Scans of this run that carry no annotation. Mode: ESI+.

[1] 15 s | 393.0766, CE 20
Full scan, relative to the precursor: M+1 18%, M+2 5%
strong (>30%): 231.0257
medium (5-30%): 213.0627 232.0288 234.0402 393.0715
weak (<5%): 152.0606 163.0696 180.0838 315.2120

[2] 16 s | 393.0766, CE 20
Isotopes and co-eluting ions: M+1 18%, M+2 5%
strong (>30%): 231.0184 231.0370
medium (5-30%): 137.0497 169.0310 185.0432 186.2138 193.0428 232.0372 246.9991 290.0776

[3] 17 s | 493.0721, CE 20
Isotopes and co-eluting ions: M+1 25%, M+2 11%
strong (>30%): 137.0599 145.8413 202.0931 203.0761 219.1074 220.1016 241.1965 255.1302 313.1374

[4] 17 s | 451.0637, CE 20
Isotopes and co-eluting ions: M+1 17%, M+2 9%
strong (>30%): 109.0303 187.0541 209.0441
medium (5-30%): 181.0413 187.0696 208.9670 241.0518 265.0705 289.1380 451.0598

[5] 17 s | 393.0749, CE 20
strong (>30%): 231.0278
medium (5-30%): 136.0546 169.1215 185.0357 186.0882 262.1236
weak (<5%): 173.1375 232.0303

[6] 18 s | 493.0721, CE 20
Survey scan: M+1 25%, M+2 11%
strong (>30%): 147.1205 219.1058 258.1165 493.0717
medium (5-30%): 144.0427

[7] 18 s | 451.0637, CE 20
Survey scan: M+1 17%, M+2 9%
strong (>30%): 109.0236 109.0320 139.0342 149.0161 159.1087 169.0526 187.0582 209.0420 209.0522 247.0122

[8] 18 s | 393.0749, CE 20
strong (>30%): 231.0111 231.0255
medium (5-30%): 135.0815 141.0463 177.0980 202.0957 208.0841 231.0623 232.0200 262.1450

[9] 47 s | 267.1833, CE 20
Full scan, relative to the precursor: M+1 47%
strong (>30%): 166.0633 167.0718 169.0855 183.0917 184.0960 211.1150
medium (5-30%): 168.0749 168.0824 182.0842 211.1307

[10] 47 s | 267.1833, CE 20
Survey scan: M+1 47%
strong (>30%): 166.0651 167.0726 182.0819 183.0893 184.0961
medium (5-30%): 107.0613 140.0585 185.1100 211.1240 267.1808

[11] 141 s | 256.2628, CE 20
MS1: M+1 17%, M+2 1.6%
strong (>30%): 102.0928 144.1282 144.1466 185.1149
medium (5-30%): 173.0904

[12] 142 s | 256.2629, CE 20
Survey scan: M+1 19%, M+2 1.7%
strong (>30%): 102.0953 144.1324 256.2596
medium (5-30%): 121.0992 160.0910 163.9992 170.0613 170.0773 182.1228 200.2063

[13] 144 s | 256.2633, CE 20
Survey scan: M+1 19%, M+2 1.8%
strong (>30%): 111.0444 193.9721 256.2603
medium (5-30%): 109.1066 129.1072

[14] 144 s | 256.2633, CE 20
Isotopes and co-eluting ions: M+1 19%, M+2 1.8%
strong (>30%): 102.0942 116.1061 172.1149 177.1548

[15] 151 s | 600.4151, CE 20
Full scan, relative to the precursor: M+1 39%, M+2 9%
strong (>30%): 105.0718 107.0777 145.1059 159.0901 161.0991 163.1057 203.1431 221.1386 229.1261 248.1337

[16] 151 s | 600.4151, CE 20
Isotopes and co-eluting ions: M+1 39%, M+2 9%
strong (>30%): 119.0845 149.0988 157.1027 158.1106 197.1361 221.1505 237.1511 303.1973 338.2199 352.2273

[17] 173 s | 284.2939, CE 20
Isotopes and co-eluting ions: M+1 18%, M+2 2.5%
strong (>30%): 102.0932 149.1268 259.1317

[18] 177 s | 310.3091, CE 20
strong (>30%): 109.0889 110.1023 112.1171 114.0917 117.8809 135.1173 163.1453 183.8367 251.2365 267.7197

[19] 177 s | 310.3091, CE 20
strong (>30%): 114.0975 121.0959 125.0991 133.1147 134.8912 149.1345 204.1924 222.1419 237.1580 268.2947

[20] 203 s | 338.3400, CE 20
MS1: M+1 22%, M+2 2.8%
strong (>30%): 107.0725 109.1006 114.0951 125.1334 137.1330 147.0716 151.1513 155.0922 163.1443 179.1826

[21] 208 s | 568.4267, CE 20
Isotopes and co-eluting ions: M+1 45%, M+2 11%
strong (>30%): 119.0815 135.1163 145.1039 159.1167 170.1106 173.1314 185.1324 209.1372 213.1694
medium (5-30%): 147.1144

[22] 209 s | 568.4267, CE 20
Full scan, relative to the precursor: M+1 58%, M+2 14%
strong (>30%): 119.0855 143.0823 144.0881 145.1039 171.1133 183.1194 197.1299 338.2548 339.2452 568.4333

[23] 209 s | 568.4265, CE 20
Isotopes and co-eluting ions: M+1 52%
strong (>30%): 119.0854 133.0963 145.1002 157.0984 169.1009 173.1282 185.1372 217.1509 338.2647 568.4254

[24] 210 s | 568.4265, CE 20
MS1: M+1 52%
strong (>30%): 145.1009 167.0804 183.1125
medium (5-30%): 133.0950 135.1164 157.1032 185.1432 209.1343 210.1370 211.1307

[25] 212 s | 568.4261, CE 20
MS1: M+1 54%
strong (>30%): 109.0970 119.0846 121.1103 143.0890 145.1027 157.1021 161.1338 171.1196 195.1195 211.1462

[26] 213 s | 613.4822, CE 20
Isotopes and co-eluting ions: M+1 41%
strong (>30%): 109.0993 145.0987 161.1360 162.1413 163.1464 187.1471 333.2368 338.2715 425.3224 613.4745

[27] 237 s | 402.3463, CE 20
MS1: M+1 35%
strong (>30%): 137.0533 137.0605 138.0699 177.0904
medium (5-30%): 136.0468 137.0682 138.0607 150.0710 152.0762 178.0947

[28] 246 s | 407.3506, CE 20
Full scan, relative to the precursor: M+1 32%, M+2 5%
strong (>30%): 407.3490
medium (5-30%): 251.1578
weak (<5%): 111.0092 119.0894 137.0629 211.1375 239.1625 267.1832 281.2044 309.2401

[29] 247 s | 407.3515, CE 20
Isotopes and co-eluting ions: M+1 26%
strong (>30%): 407.3505
weak (<5%): 107.0858 109.0658 123.1253 125.0644 126.0320 128.0388 191.1447 225.1534 239.1578

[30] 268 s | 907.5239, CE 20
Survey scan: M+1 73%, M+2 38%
strong (>30%): 569.2024 570.2004 628.2242 629.2180 630.2063 630.2330
medium (5-30%): 571.2016 597.2007 628.1970 631.2241

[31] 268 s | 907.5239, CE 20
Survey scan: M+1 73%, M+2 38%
strong (>30%): 569.2076 570.2120 629.2206 630.2235
medium (5-30%): 542.7412 571.2131 597.1796 628.2034 631.2266 907.5304

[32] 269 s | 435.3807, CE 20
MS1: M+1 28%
strong (>30%): 435.3827
medium (5-30%): 237.1955
weak (<5%): 109.0998 111.0109 126.0304 139.0376 183.0918 211.1361 253.1723 268.2086

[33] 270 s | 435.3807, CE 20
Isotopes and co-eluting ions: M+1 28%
strong (>30%): 435.3820
weak (<5%): 111.0105 127.0368 135.1190 153.0577 181.0781 195.0940 197.1150 225.1432 267.1864

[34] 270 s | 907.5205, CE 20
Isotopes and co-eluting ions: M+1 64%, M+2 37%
strong (>30%): 569.2037 570.2055 628.2147 629.2305 630.2181 907.5225
medium (5-30%): 541.1987 541.2342 569.2266 597.1936

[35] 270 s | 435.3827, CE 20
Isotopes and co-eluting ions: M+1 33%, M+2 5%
strong (>30%): 435.3817
weak (<5%): 111.0085 126.0351 139.0386 197.1222 239.1606 262.1640 267.1895 281.2075 324.6826

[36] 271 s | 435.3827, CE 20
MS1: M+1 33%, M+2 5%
strong (>30%): 435.3817
weak (<5%): 111.0085 126.0317 127.0406 139.0433 225.1533 239.1638 253.1827 295.2298 309.2407

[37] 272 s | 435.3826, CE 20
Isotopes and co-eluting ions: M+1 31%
strong (>30%): 435.3836
weak (<5%): 109.1030 111.0084 139.0441 211.1336 225.1452 225.1599 239.1644 267.1914 281.2084

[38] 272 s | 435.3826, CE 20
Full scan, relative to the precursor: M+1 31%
strong (>30%): 435.3823
weak (<5%): 111.0103 126.0343 127.0264 131.0745 139.0390 148.1135 197.1121 281.2107 323.2673

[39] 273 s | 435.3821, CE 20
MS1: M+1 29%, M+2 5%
strong (>30%): 435.3826
weak (<5%): 121.1023 139.0392 140.0382 169.0850 211.1330 225.1550 237.1538 253.1838 267.1912

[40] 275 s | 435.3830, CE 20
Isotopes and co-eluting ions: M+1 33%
strong (>30%): 435.3834
medium (5-30%): 107.0796
weak (<5%): 111.0066 111.0427 136.0864 155.1031 195.1276 225.1441 268.1883 365.3129

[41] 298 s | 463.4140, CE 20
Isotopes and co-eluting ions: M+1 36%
strong (>30%): 463.4128
weak (<5%): 109.0251 111.0190 111.0391 127.0314 146.1131 195.1021 239.1449 323.2621 323.2743

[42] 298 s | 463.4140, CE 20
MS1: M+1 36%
strong (>30%): 463.4122
weak (<5%): 109.0982 126.0383 127.0330 139.0384 149.0927 197.1172 239.1598 268.1969 309.2379

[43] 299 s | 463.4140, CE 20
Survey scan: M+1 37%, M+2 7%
strong (>30%): 463.4133
weak (<5%): 111.0083 111.0500 123.0398 127.0395 139.0352 225.1427 239.1574 253.1689 267.1951

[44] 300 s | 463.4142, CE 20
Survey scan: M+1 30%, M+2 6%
strong (>30%): 463.4128
weak (<5%): 111.0094 121.0551 127.0396 139.0431 211.1328 239.1735 267.1801 281.2091 295.2173

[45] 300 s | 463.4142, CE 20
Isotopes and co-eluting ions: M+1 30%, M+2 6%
strong (>30%): 463.4109
weak (<5%): 105.0687 109.0270 111.0039 139.0388 195.1311 211.1319 239.1679 253.1791 323.2677

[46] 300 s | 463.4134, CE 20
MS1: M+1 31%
strong (>30%): 463.4133
weak (<5%): 121.1036 139.0327 139.0704 183.0884 197.1111 239.1649 281.2097 318.2684 379.3268

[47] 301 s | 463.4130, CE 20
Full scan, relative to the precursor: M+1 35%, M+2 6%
strong (>30%): 463.4107
weak (<5%): 111.0070 113.0222 126.0267 135.1143 139.0383 225.1532 239.1599 253.1763 295.2194

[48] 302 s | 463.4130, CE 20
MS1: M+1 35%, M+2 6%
strong (>30%): 463.4140
weak (<5%): 127.0377 135.0781 139.0392 153.0957 197.1116 211.1142 225.1472 239.1630 351.2724

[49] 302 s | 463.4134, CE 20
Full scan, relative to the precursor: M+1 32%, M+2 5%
strong (>30%): 463.4135
weak (<5%): 113.0310 127.0359 139.0384 211.1340 253.1729 267.1960 281.2148 295.2207 387.3580

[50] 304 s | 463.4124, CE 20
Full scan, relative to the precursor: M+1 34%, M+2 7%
strong (>30%): 463.4146
medium (5-30%): 226.1642
weak (<5%): 121.1055 183.1040 211.1457 238.1821 253.1665 281.2077 296.2393 418.9993

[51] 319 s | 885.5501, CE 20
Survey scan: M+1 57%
strong (>30%): 547.2336 607.2513 885.5409
medium (5-30%): 548.2053 548.2369 549.2357 580.2714 606.2456 608.2661 859.5579

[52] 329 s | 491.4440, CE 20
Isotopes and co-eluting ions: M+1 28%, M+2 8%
strong (>30%): 491.4475
medium (5-30%): 195.1033 351.2844
weak (<5%): 139.0376 167.1002 195.1401 197.1150 239.1601 253.1910 275.3236

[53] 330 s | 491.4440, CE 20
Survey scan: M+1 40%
strong (>30%): 491.4446
weak (<5%): 111.0089 126.0372 139.0391 195.0917 211.1319 225.1463 239.1635 309.2421 393.3349

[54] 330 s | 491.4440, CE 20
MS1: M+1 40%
strong (>30%): 491.4435
weak (<5%): 121.1044 126.0288 127.0413 139.0422 167.1072 197.1257 267.1797 295.2294 463.4622

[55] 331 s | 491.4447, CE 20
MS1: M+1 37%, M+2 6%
strong (>30%): 491.4452
weak (<5%): 111.0083 139.0384 211.1282 211.1413 239.1610 267.1974 281.2113 323.2604 337.2857

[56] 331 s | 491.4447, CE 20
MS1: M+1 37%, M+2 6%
strong (>30%): 491.4431
weak (<5%): 111.0069 139.0302 139.0752 225.1521 239.1632 253.1829 267.1897 281.2096 309.2440

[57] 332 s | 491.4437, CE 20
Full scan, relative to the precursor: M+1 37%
strong (>30%): 491.4438
weak (<5%): 111.0079 127.0419 225.1445 239.1683 253.1843 267.2042 309.2416 351.2906 365.3159

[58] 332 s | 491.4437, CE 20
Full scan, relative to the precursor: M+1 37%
strong (>30%): 491.4453
weak (<5%): 111.0088 113.0235 225.1542 239.1626 267.1962 281.1994 281.2145 295.2263 309.2410

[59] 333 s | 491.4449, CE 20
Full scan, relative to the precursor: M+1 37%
strong (>30%): 491.4425
weak (<5%): 111.0065 111.0131 139.0373 225.1470 239.1629 253.1792 351.2909 365.3037 399.1673

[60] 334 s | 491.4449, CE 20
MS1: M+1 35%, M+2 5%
strong (>30%): 491.4449
weak (<5%): 107.0822 113.0189 139.0373 211.1304 225.1490 239.1620 253.1737 267.1879 281.2071

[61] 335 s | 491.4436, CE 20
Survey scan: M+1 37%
strong (>30%): 491.4436
weak (<5%): 113.0283 127.0401 183.0855 184.0960 253.1762 351.2864 407.3423 463.4587 489.9323

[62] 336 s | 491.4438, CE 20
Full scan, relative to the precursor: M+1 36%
strong (>30%): 491.4457
weak (<5%): 139.0427 225.1456 267.1879 281.2079 295.2207 324.2585 352.2822 365.3058 407.3648

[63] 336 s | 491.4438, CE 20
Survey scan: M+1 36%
strong (>30%): 491.4433
weak (<5%): 123.9372 126.0295 127.0382 198.1288 225.1524 226.1463 337.2770 341.7754 449.4159

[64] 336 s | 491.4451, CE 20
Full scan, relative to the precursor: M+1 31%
strong (>30%): 491.4424
weak (<5%): 111.0814 140.0807 146.9842 211.1377 237.1418 279.1984 281.2052 356.9570 452.9390

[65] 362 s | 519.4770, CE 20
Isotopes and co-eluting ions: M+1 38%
strong (>30%): 519.4741
medium (5-30%): 389.3158
weak (<5%): 111.0128 139.0436 279.1906 295.2319 309.2486 323.2655 338.3027 393.3308

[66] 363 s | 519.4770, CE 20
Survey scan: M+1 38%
strong (>30%): 519.4729
weak (<5%): 111.0056 111.1151 121.1023 123.0885 169.0947 239.1602 295.2163 309.2346 477.4279

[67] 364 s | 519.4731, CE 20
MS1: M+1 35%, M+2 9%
strong (>30%): 519.4754
weak (<5%): 111.0425 121.1030 149.1354 225.1492 239.1622 267.1964 281.2194 409.3596 421.3647

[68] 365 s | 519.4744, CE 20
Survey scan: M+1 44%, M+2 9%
strong (>30%): 519.4774
weak (<5%): 135.1173 183.1014 195.1349 197.1261 211.1240 223.1384 253.1811 255.2064 365.2961

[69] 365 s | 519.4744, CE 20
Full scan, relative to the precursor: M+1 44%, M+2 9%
strong (>30%): 519.4728
weak (<5%): 111.0112 125.0884 137.1351 197.1123 209.1183 225.1515 239.1572 277.1989 281.1971

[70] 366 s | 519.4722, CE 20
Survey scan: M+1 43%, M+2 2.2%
strong (>30%): 519.4693
weak (<5%): 111.0115 111.0447 181.1333 195.1398 225.1484 309.2503 323.2581 365.2998 421.3502

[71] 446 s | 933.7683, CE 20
strong (>30%): 121.0964 898.7053
medium (5-30%): 135.1145 875.7146

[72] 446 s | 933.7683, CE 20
strong (>30%): 205.1667 595.4300 595.5545 717.4530
medium (5-30%): 519.4771 719.6792 842.4457

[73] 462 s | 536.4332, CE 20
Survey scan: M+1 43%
strong (>30%): 119.0859 121.0984 150.1367 158.1156 173.1343 186.1351 186.1483 209.1395 267.2102 444.3677

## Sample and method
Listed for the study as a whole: Oryza sativa, blank sample, Lactuca sativa var. capitata, Allium cepa
Mass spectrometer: Waters Xevo G2 Q-Tof
Sample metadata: tissue: pericarp; organism: Actinidia deliciosa
Title: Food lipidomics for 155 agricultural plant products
